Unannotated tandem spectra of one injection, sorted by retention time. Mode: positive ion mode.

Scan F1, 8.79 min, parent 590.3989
major, > 25 %:
587.5503; 588.5499
minor, ≤ 25 %:
264.2700; 282.2865; 284.8118; 309.3260; 352.8023; 576.5690; 587.3748; 587.6758; 588.2278; 588.3972; 588.8972; 590.4015

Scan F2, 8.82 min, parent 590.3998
major, > 25 %:
587.5519; 588.5522; 590.4049
minor, ≤ 25 %:
184.8886; 218.9245; 236.2355; 252.8808; 253.1617; 264.2679; 310.3118; 576.5660; 587.3142; 587.4460; 587.4830

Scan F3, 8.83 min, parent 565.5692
major, > 25 %:
282.2811; 310.3112; 565.5717
minor, ≤ 25 %:
158.9633; 226.9505; 281.2992; 283.2821; 299.3091; 309.3305; 311.3134; 327.3341; 352.7995; 362.9364; 563.3728

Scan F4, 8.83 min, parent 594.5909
major, > 25 %:
184.8897; 236.2377; 264.2689; 265.2732; 282.2808; 576.5695; 577.5763
minor, ≤ 25 %:
226.9463; 252.2724; 283.2796; 301.2997; 558.5582; 591.0618; 591.4012

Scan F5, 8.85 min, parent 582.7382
major, > 25 %:
81.0318; 186.1238; 243.8676; 249.0929; 253.2695; 282.2794; 283.2543; 298.3192; 299.1365; 334.8857; 437.7821; 438.2904; 580.3722; 580.4527

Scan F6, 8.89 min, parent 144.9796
major, > 25 %:
121.9658; 144.9796
minor, ≤ 25 %:
85.0366; 103.9527; 122.9631; 123.9636; 131.9617

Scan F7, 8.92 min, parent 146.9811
major, > 25 %:
123.9641
minor, ≤ 25 %:
118.9692; 121.9645; 122.9343; 130.0865; 133.9597; 146.9774

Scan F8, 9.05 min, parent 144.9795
major, > 25 %:
121.9652; 144.9821
minor, ≤ 25 %:
123.9641; 131.9607

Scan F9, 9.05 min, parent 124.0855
major, > 25 %:
124.0863
minor, ≤ 25 %:
83.0584; 84.0532; 101.9397; 115.9626

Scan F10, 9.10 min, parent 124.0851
major, > 25 %:
124.0865
minor, ≤ 25 %:
83.0590; 107.0592; 108.0517

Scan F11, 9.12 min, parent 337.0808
major, > 25 %:
169.0334; 226.9482; 318.1247

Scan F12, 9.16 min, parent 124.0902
major, > 25 %:
124.0863
minor, ≤ 25 %:
83.0600; 100.9509; 107.0624; 116.9706

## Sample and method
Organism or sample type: Homo sapiens
Mass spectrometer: impact
Material: feces
Time: day 24
Method: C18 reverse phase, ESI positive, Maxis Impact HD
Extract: ethanol-water (9:1)
Clinical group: healthy
Study: Malawi Legume Study
Accession: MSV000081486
